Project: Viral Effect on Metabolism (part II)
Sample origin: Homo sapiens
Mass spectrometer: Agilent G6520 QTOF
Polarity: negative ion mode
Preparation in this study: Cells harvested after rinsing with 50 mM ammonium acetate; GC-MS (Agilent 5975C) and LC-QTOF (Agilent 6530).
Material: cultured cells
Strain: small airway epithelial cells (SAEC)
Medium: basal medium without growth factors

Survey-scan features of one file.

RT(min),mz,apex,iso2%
26.92,505.278,1.3e3,-
26.92,647.362,1.3e3,-
26.94,517.291,2.0e3,-
26.94,603.347,1.8e3,-
26.94,564.345,1.7e3,-
26.94,637.363,1.4e3,-
26.94,444.260,1.3e3,-
26.94,479.289,1.3e3,-
26.96,494.970,2.7e3,-
26.96,516.305,1.5e3,-
26.96,350.116,1.4e3,-
26.96,294.986,1.3e3,-
26.96,651.398,1.2e3,-
26.97,448.268,3.5e3,-
26.97,430.973,3.2e3,-
26.97,504.234,2.4e3,-
26.97,773.469,1.9e3,-
26.97,627.365,1.5e3,-
26.97,271.228,1.4e3,-
26.97,623.359,1.4e3,-
26.97,366.227,1.2e3,-
26.99,594.964,3.2e3,-
26.99,419.278,2.7e3,-
26.99,544.966,2.5e3,-
26.99,530.967,2.1e3,-
26.99,235.112,1.6e3,-
26.99,775.442,1.6e3,-
26.99,492.321,1.5e3,-
26.99,626.383,1.5e3,-
26.99,569.222,1.4e3,-
26.99,574.311,1.4e3,-
26.99,337.224,1.3e3,-
27.01,644.959,3.5e3,-
27.01,489.298,3.0e3,-
27.01,480.970,2.6e3,-
27.01,439.114,2.4e3,-
27.01,555.209,2.0e3,-
27.01,563.354,1.9e3,-
27.01,621.357,1.9e3,-
27.01,575.285,1.7e3,-
27.01,488.288,1.6e3,-
27.01,593.337,1.6e3,-
27.01,601.348,1.5e3,-
27.01,618.335,1.4e3,-
27.02,415.274,2.0e3,-
27.02,502.347,1.3e3,-
27.02,538.960,1.3e3,-
27.02,335.185,1.2e3,-
27.04,414.253,3.8e3,-
27.04,406.249,2.1e3,-
27.04,430.252,1.7e3,-
27.04,537.339,1.4e3,-
27.04,279.232,1.4e3,-
27.04,401.288,1.4e3,-
27.04,176.982,1.3e3,-
27.04,279.158,1.2e3,-
27.04,471.282,1.2e3,-
27.06,580.963,1.6e3,-
27.06,363.220,1.6e3,-
27.06,437.273,1.3e3,-
27.06,465.286,1.3e3,-
27.06,515.280,1.3e3,-
27.06,590.337,1.3e3,-
27.06,467.150,1.2e3,-
27.07,311.171,3.8e3,-
27.07,297.153,3.0e3,-
27.07,191.024,1.5e3,-
27.07,511.295,1.5e3,-
27.07,597.246,1.3e3,-
27.07,228.207,1.2e3,-
27.09,325.186,3.7e3,-
27.09,269.247,1.7e3,-
27.09,532.273,1.4e3,-
27.09,235.110,1.3e3,-
27.09,428.267,1.3e3,-
27.11,460.302,2.1e3,-
27.11,339.197,1.9e3,-
27.11,255.028,1.8e3,-
27.11,491.294,1.6e3,-
27.11,377.193,1.5e3,-
27.11,630.959,1.3e3,-
27.11,287.100,1.2e3,-
27.12,194.059,1.3e3,-
27.14,339.202,2.0e3,-
27.14,593.345,1.6e3,-
27.14,263.044,1.6e3,-
27.14,377.186,1.5e3,-
27.14,451.308,1.5e3,-
27.14,405.231,1.3e3,-
27.14,254.073,1.2e3,-
27.14,505.283,1.2e3,-
27.14,349.241,1.2e3,-
27.16,514.299,1.5e3,-
27.16,515.290,1.5e3,-
27.16,194.983,1.4e3,-
27.16,516.297,1.3e3,-
27.17,369.104,2.2e3,-
27.17,383.124,1.9e3,-
27.17,464.287,1.4e3,-
27.17,663.357,1.4e3,-
27.17,456.252,1.3e3,-
27.19,650.424,1.6e3,-
27.19,145.034,1.5e3,-
27.19,513.278,1.2e3,-
27.21,470.255,2.5e3,-
27.21,195.038,1.9e3,-
27.21,485.265,1.4e3,-
27.21,603.349,1.3e3,-
27.21,483.272,1.2e3,-
27.22,291.103,3.1e3,-
27.22,334.145,2.0e3,-
27.22,327.020,1.5e3,-
27.22,278.155,1.3e3,-
27.24,538.332,1.3e3,-
27.26,271.080,4.0e3,-
27.26,262.076,2.9e3,-
27.26,610.352,1.5e3,-
27.29,471.269,1.9e3,-
27.29,537.333,1.2e3,-
27.31,311.173,1.3e3,-
27.31,539.312,1.2e3,-
27.34,235.111,1.7e3,-
27.34,307.017,1.7e3,-
27.34,430.250,1.5e3,-
27.34,289.119,1.3e3,-
27.36,361.191,1.8e3,-
27.36,392.239,1.5e3,-
27.36,277.058,1.3e3,-
27.37,255.024,2.4e3,-
27.37,263.044,2.0e3,-
27.37,584.333,1.4e3,-
27.37,515.294,1.4e3,-
27.39,220.066,3.1e3,-
27.39,388.134,1.5e3,-
27.41,566.315,1.5e3,-
27.41,194.982,1.4e3,-
27.42,369.103,2.4e3,-
27.42,352.096,1.6e3,-
27.42,600.378,1.3e3,-
27.42,775.436,1.3e3,-
27.44,563.354,1.3e3,-
27.46,463.293,2.9e3,-
27.47,263.105,1.8e3,-
27.47,406.247,1.8e3,-
27.47,117.001,1.6e3,-
27.49,345.001,2.5e3,-
27.49,347.087,1.3e3,-
27.51,287.047,1.8e3,-
27.51,445.284,1.6e3,-
27.52,171.104,1.9e3,-
27.54,132.998,2.9e3,-
27.54,650.418,1.3e3,-
27.56,337.234,1.6e3,-
27.56,397.140,1.6e3,-
27.56,377.188,1.4e3,-
27.61,415.270,1.4e3,-
27.62,446.275,2.1e3,-
27.62,215.038,1.6e3,-
27.62,420.257,1.4e3,-
27.64,436.278,1.4e3,-
27.66,345.089,2.4e3,-
27.66,472.257,1.2e3,-
27.67,311.170,1.2e3,-
27.69,462.287,1.6e3,-
27.69,287.047,1.5e3,-
27.69,277.055,1.5e3,-
27.69,515.288,1.3e3,-
27.71,490.301,1.3e3,-
27.72,191.022,2.8e3,-
27.74,419.255,1.4e3,-
27.74,624.396,1.2e3,-
27.76,487.284,2.0e3,-
27.77,248.055,1.3e3,-
27.79,166.025,1.3e3,-
27.79,457.287,1.3e3,-
27.81,287.101,1.4e3,-
27.82,462.279,1.7e3,-
27.82,176.931,1.3e3,-
27.86,263.042,2.4e3,-
27.86,350.109,1.2e3,-
27.87,311.166,1.3e3,-
27.87,321.207,1.3e3,-
27.87,235.045,1.3e3,-
27.89,419.254,1.2e3,-
27.89,234.051,1.2e3,-
27.91,263.103,2.1e3,-
27.91,352.093,1.5e3,-
27.91,276.221,1.5e3,-
27.91,423.095,1.2e3,-
27.92,383.121,2.1e3,-
27.92,210.922,1.9e3,-
27.92,420.251,1.4e3,-
27.94,255.025,2.2e3,-
27.96,344.998,2.2e3,-
27.96,117.000,1.6e3,-
27.96,194.982,1.5e3,-
27.97,289.120,1.3e3,-
27.97,388.138,1.3e3,-
27.97,297.032,1.2e3,-
27.99,248.056,1.6e3,-
28.01,194.058,1.4e3,-
28.02,263.041,2.3e3,-
28.04,445.280,1.4e3,-
28.06,237.093,1.4e3,-
28.06,235.045,1.2e3,-
28.09,397.136,1.9e3,-
28.09,287.100,1.3e3,-
28.09,267.149,1.3e3,-
28.11,210.919,1.7e3,-
28.11,234.924,1.4e3,-
28.11,311.171,1.4e3,-
28.12,269.247,1.3e3,-
28.14,215.039,1.7e3,-
28.17,345.001,2.0e3,-
28.17,489.299,1.8e3,-
28.19,195.037,2.1e3,-
28.21,271.079,3.2e3,-
28.21,194.985,1.3e3,-
28.21,286.914,1.2e3,-
28.22,430.246,1.3e3,-
28.22,166.026,1.3e3,-
28.27,235.049,1.3e3,-
28.27,325.185,1.2e3,-
28.29,276.051,1.3e3,-
28.31,287.101,1.6e3,-
28.31,210.924,1.2e3,-
28.32,460.300,1.3e3,-
28.32,372.115,1.3e3,-
28.32,477.307,1.2e3,-
28.32,419.250,1.2e3,-
28.36,476.323,1.7e3,-
28.36,261.057,1.6e3,-
28.36,462.281,1.5e3,-
28.37,417.267,1.7e3,-
28.39,289.119,1.4e3,-
28.39,415.264,1.3e3,-
28.39,178.047,1.2e3,-
28.41,391.241,1.8e3,-
28.41,277.060,1.2e3,-
28.42,286.102,2.6e3,-
28.42,377.189,1.4e3,-
28.42,487.280,1.2e3,-
28.42,590.350,1.2e3,-
28.46,235.044,1.4e3,-
28.47,287.097,1.4e3,-
28.51,318.149,2.3e3,-
28.51,277.055,1.5e3,-
28.51,352.087,1.4e3,-
28.51,115.077,1.3e3,-
28.54,487.285,1.4e3,-
28.54,460.297,1.3e3,-
28.56,287.044,1.4e3,-
28.57,361.191,1.7e3,-
28.57,474.281,1.2e3,-
28.59,391.241,1.9e3,-
28.59,489.295,1.5e3,-
28.62,417.267,1.5e3,-
28.62,443.090,1.4e3,-
28.64,366.106,1.2e3,-
28.66,344.997,2.1e3,-
28.67,269.044,1.4e3,-
28.69,255.026,2.5e3,-
28.71,254.073,1.4e3,-
28.71,269.246,1.2e3,-
28.72,134.975,1.3e3,-
28.74,459.308,2.8e3,-
28.74,221.032,1.7e3,-
28.74,430.975,1.7e3,-
28.76,196.996,3.1e3,-
28.76,304.170,1.8e3,-
28.76,263.104,1.8e3,-
28.76,221.029,1.2e3,-
28.77,248.050,1.7e3,-
28.77,286.912,1.3e3,-
28.79,194.984,1.4e3,-
28.81,156.949,2.1e3,-
28.81,404.232,1.5e3,-
28.82,261.127,1.7e3,-
28.82,564.341,1.3e3,-
28.84,487.283,1.4e3,-
28.84,237.091,1.3e3,-
28.87,352.041,2.0e3,-
28.91,365.242,1.5e3,-
28.92,446.275,1.5e3,-
28.92,347.211,1.4e3,-
28.92,233.924,1.3e3,-
28.94,210.918,1.3e3,-
28.94,235.045,1.3e3,-
28.97,591.337,1.8e3,-
29.01,261.058,3.0e3,-
29.01,337.236,2.5e3,-
29.01,311.169,2.4e3,-
29.01,137.030,2.3e3,-
29.01,325.184,2.3e3,-
29.01,344.993,2.3e3,-
29.01,882.997,1.8e3,-
29.01,969.003,1.6e3,-
29.01,297.150,1.6e3,-
29.01,352.091,1.5e3,-
29.01,261.125,1.5e3,-
29.01,339.199,1.4e3,-
29.01,347.012,1.4e3,-
29.01,807.989,1.3e3,-
29.01,489.293,1.3e3,-
29.02,208.935,1.7e3,-
29.02,171.103,1.5e3,-
29.02,183.008,1.3e3,-
29.04,248.055,1.8e3,-
29.07,286.047,2.2e3,-
29.09,194.058,1.7e3,-
29.11,235.046,1.5e3,-
29.12,307.013,2.3e3,-
29.12,609.352,1.4e3,-
29.17,463.291,1.6e3,-
29.17,289.116,1.2e3,-
29.19,263.102,1.8e3,-
29.19,119.137,1.3e3,-
29.21,365.249,1.5e3,-
29.21,476.322,1.3e3,-
29.24,311.171,1.4e3,-
29.24,487.284,1.3e3,-
29.24,372.113,1.2e3,-
29.26,609.358,1.6e3,-
29.26,489.300,1.4e3,-
29.27,210.922,1.4e3,-
29.27,194.982,1.3e3,-
29.29,388.134,1.4e3,-
29.31,463.284,1.5e3,-
29.32,365.241,1.4e3,-
29.34,287.046,1.4e3,-
29.36,473.280,1.8e3,-
29.36,145.033,1.5e3,-
29.37,344.998,2.3e3,-
29.39,156.949,2.1e3,-
29.41,435.279,1.6e3,-
29.41,356.995,1.3e3,-
29.42,474.279,1.2e3,-
29.44,221.028,1.3e3,-
29.46,316.064,1.2e3,-
29.47,423.099,1.3e3,-
29.47,366.151,1.3e3,-
29.49,210.922,1.3e3,-
29.51,564.339,1.3e3,-
29.51,269.247,1.3e3,-
29.52,446.271,1.5e3,-
29.52,366.108,1.3e3,-
29.54,254.021,1.5e3,-
29.59,275.219,2.6e3,-
29.61,248.054,2.0e3,-
29.61,156.951,1.3e3,-
29.64,430.974,1.7e3,-
29.64,475.300,1.6e3,-
29.64,443.088,1.4e3,-
29.66,341.030,2.2e3,-
29.66,443.096,1.3e3,-
29.67,352.037,2.3e3,-
29.69,372.113,1.4e3,-
29.71,271.082,4.2e3,-
29.71,132.013,1.4e3,-
29.71,417.267,1.4e3,-
29.72,277.055,1.5e3,-
29.74,418.247,1.4e3,-
29.79,194.940,2.3e3,-
29.79,248.054,1.9e3,-
29.81,459.308,1.9e3,-
29.81,311.169,1.5e3,-
29.82,263.042,2.7e3,-
29.82,321.208,1.2e3,-
29.84,286.912,1.3e3,-
29.86,276.051,1.2e3,-
29.87,254.075,1.2e3,-
29.89,344.991,2.4e3,-
29.91,194.985,1.4e3,-
29.91,237.092,1.2e3,-
29.92,255.027,2.7e3,-
29.94,292.891,1.5e3,-
29.99,210.919,1.2e3,-
30.01,235.045,1.5e3,-
30.06,463.289,1.4e3,-
30.06,489.305,1.3e3,-
30.06,287.046,1.2e3,-
30.07,449.280,1.4e3,-
30.07,221.032,1.3e3,-
30.07,391.242,1.2e3,-
30.09,269.246,1.3e3,-
30.11,234.050,1.9e3,-
30.11,311.172,1.3e3,-
30.11,443.089,1.3e3,-
30.12,390.250,1.9e3,-
30.12,435.270,1.4e3,-
30.14,156.950,1.8e3,-
30.14,423.097,1.4e3,-
30.19,327.016,2.5e3,-
30.21,263.103,1.9e3,-
30.22,326.023,1.4e3,-
30.26,277.053,1.3e3,-
30.29,248.055,2.2e3,-
30.29,473.285,1.8e3,-
30.31,388.134,1.4e3,-
30.32,344.995,1.9e3,-
